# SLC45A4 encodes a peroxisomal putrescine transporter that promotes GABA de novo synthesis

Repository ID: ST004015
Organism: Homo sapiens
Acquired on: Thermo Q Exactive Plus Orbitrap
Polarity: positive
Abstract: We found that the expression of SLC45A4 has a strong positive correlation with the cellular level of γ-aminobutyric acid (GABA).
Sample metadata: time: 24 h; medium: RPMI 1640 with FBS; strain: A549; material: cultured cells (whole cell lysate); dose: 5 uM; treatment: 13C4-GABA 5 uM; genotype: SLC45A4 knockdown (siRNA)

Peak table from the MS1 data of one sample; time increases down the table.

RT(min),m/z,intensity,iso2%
1.42,380.997,7.8e4,-
1.42,245.135,5.3e4,-
1.42,388.253,5.3e4,-
1.42,322.197,5.0e4,-
1.42,115.619,4.2e4,-
1.43,97.992,1.2e5,-
1.43,302.243,5.9e4,-
1.43,208.075,4.9e4,-
1.43,436.943,4.2e4,-
1.43,432.279,3.9e4,-
1.43,182.026,2.2e5,-
1.43,239.665,1.9e5,-
1.43,157.083,1.5e5,-
1.43,216.128,5.7e4,-
1.43,130.123,5.3e4,-
1.43,348.977,4.4e4,-
1.44,266.974,1.4e5,-
1.44,141.998,9.1e4,-
1.44,170.117,5.1e4,-
1.44,159.659,4.7e4,-
1.44,120.102,3.8e4,-
1.44,112.112,2.0e5,-
1.44,183.032,1.2e5,-
1.44,112.979,1.1e5,-
1.44,196.952,8.6e4,-
1.44,92.071,7.9e4,-
1.44,202.000,6.9e4,-
1.44,440.002,5.7e4,-
1.44,325.037,4.8e4,-
1.44,442.960,4.8e4,-
1.44,80.989,4.7e4,-
1.44,165.112,4.6e4,-
1.45,226.987,2.1e5,-
1.45,455.979,1.3e5,-
1.45,104.107,1.2e5,-
1.45,245.042,1.2e5,-
1.45,91.441,1.0e5,-
1.45,198.951,8.7e4,-
1.45,460.962,7.8e4,-
1.45,292.959,6.4e4,-
1.45,186.024,5.4e4,-
1.45,362.982,5.0e4,-
1.45,182.982,5.0e4,-
1.45,234.917,4.8e4,-
1.45,90.977,4.7e4,-
1.45,323.991,4.7e4,-
1.45,282.025,4.5e4,-
1.45,243.053,4.4e4,-
1.45,175.180,4.0e4,-
1.46,315.963,5.7e4,-
1.46,184.024,5.5e4,-
1.46,344.227,4.9e4,-
1.46,300.201,4.9e4,-
1.46,227.223,4.0e4,-
1.46,568.998,3.7e4,-
1.46,256.964,2.7e5,-
1.46,364.016,2.0e5,-
1.46,165.001,1.7e5,-
1.46,340.996,1.3e5,-
1.46,175.152,9.4e4,-
1.46,486.995,9.2e4,-
1.46,414.953,8.0e4,-
1.46,116.986,7.4e4,-
1.46,330.008,5.8e4,-
1.46,332.990,4.4e4,-
1.46,721.505,4.1e4,-
1.46,175.985,3.4e4,-
1.47,143.995,2.7e5,-
1.47,496.956,2.3e5,-
1.47,261.130,9.1e4,-
1.47,132.102,8.3e4,-
1.47,224.000,6.7e4,-
1.47,165.013,5.7e4,-
1.47,300.023,4.1e4,-
1.47,404.992,2.9e5,19
1.47,183.024,2.2e5,-
1.47,240.975,1.4e5,-
1.47,297.006,9.5e4,-
1.47,101.071,9.5e4,-
1.47,301.983,7.3e4,-
1.47,424.962,6.4e4,-
1.47,342.960,6.2e4,-
1.47,140.999,5.3e4,-
1.47,347.958,4.1e4,-
1.47,450.948,3.9e4,-
1.47,156.102,3.8e4,-
1.47,445.382,3.6e4,-
1.48,323.039,2.6e5,-
1.48,107.120,2.5e5,-
1.48,419.274,2.2e5,-
1.48,584.976,1.1e5,-
1.48,578.959,1.0e5,-
1.48,147.162,9.6e4,-
1.48,232.657,9.6e4,-
1.48,480.978,9.6e4,-
1.48,215.977,6.8e4,-
1.48,240.002,5.4e4,-
1.48,200.128,5.2e4,-
1.48,189.178,4.2e4,-
1.48,520.918,3.7e4,-
1.48,184.971,1.2e5,-
1.48,72.081,6.9e4,-
1.48,438.943,5.9e4,-
1.48,270.001,5.2e4,-
1.48,195.044,4.7e4,-
1.49,84.081,6.4e4,-
1.49,116.071,6.3e4,-
1.49,449.336,5.8e4,-
1.49,106.997,5.8e4,-
1.49,244.249,3.8e4,-
1.49,107.622,3.7e4,-
1.49,281.951,1.3e5,-
1.49,207.028,1.1e5,-
1.49,101.116,1.1e5,-
1.49,154.946,8.8e4,-
1.49,226.072,8.4e4,-
1.49,411.009,8.3e4,-
1.49,261.047,5.9e4,-
1.49,331.003,4.9e4,-
1.49,182.974,4.8e4,-
1.49,143.118,3.8e4,-
1.49,130.142,3.7e4,-
1.50,152.948,1.7e5,-
1.50,286.941,1.0e5,-
1.50,168.946,8.4e4,-
1.50,250.949,5.7e4,-
1.50,264.977,4.8e4,-
1.50,660.961,3.8e4,-
1.50,204.220,3.7e4,-
1.51,225.997,2.2e5,-
1.51,323.002,2.0e5,-
1.51,208.024,1.3e5,-
1.51,378.959,1.1e5,-
1.51,74.061,8.8e4,-
1.51,398.988,8.1e4,-
1.51,210.956,6.8e4,-
1.51,126.022,6.7e4,-
1.51,136.062,6.6e4,-
1.51,125.025,5.9e4,-
1.51,542.965,4.4e4,-
1.51,145.133,4.2e4,-
1.51,223.173,3.8e4,-
1.51,358.011,1.7e5,-
1.51,202.056,1.7e5,-
1.51,106.086,1.6e5,-
1.51,265.176,7.5e4,-
1.51,342.034,6.3e4,-
1.51,178.122,6.2e4,-
1.51,106.972,5.8e4,-
1.51,324.041,5.7e4,-
1.51,168.052,5.6e4,-
1.51,127.123,4.3e4,-
1.51,89.060,4.0e4,-
1.52,255.980,1.4e5,-
1.52,185.045,1.2e5,-
1.52,160.181,1.1e5,-
1.52,281.029,9.9e4,-
1.52,90.092,9.6e4,-
1.52,316.985,7.4e4,-
1.52,145.097,5.4e4,-
1.52,237.028,4.7e4,-
1.52,325.018,4.5e4,-
1.52,526.934,3.7e4,-
1.52,157.170,3.2e4,-
1.52,204.015,2.1e5,-
1.52,142.035,1.7e5,-
1.52,227.069,1.2e5,-
1.52,129.052,8.2e4,-
1.52,202.019,7.3e4,-
1.52,202.180,6.1e4,-
1.52,150.112,5.8e4,-
1.52,356.939,4.0e4,-
1.52,325.143,3.8e4,-
1.52,222.112,3.8e4,-
1.52,182.991,3.6e4,-
1.52,207.078,3.4e4,-
1.53,247.166,2.5e5,-
1.53,166.054,2.4e5,-
1.53,181.981,2.4e5,-
1.53,282.013,2.2e5,21
1.53,219.017,2.2e5,-
1.53,202.026,7.9e4,-
1.53,159.015,6.5e4,-
1.53,562.981,4.4e4,-
1.53,134.081,4.1e4,-
1.53,359.991,3.5e4,-
1.53,186.043,1.7e5,-
1.53,176.996,1.7e5,-
1.53,134.117,1.3e5,-
1.53,125.071,6.2e4,-
1.53,280.979,5.0e4,-
1.53,199.949,5.0e4,-
1.53,77.071,3.5e4,-
1.53,444.932,3.5e4,-
1.54,118.086,2.6e5,-
1.54,244.066,5.7e4,-
1.54,159.659,4.9e4,-
1.54,324.986,4.6e4,-
1.54,287.220,3.6e4,-
1.54,112.087,6.6e4,-
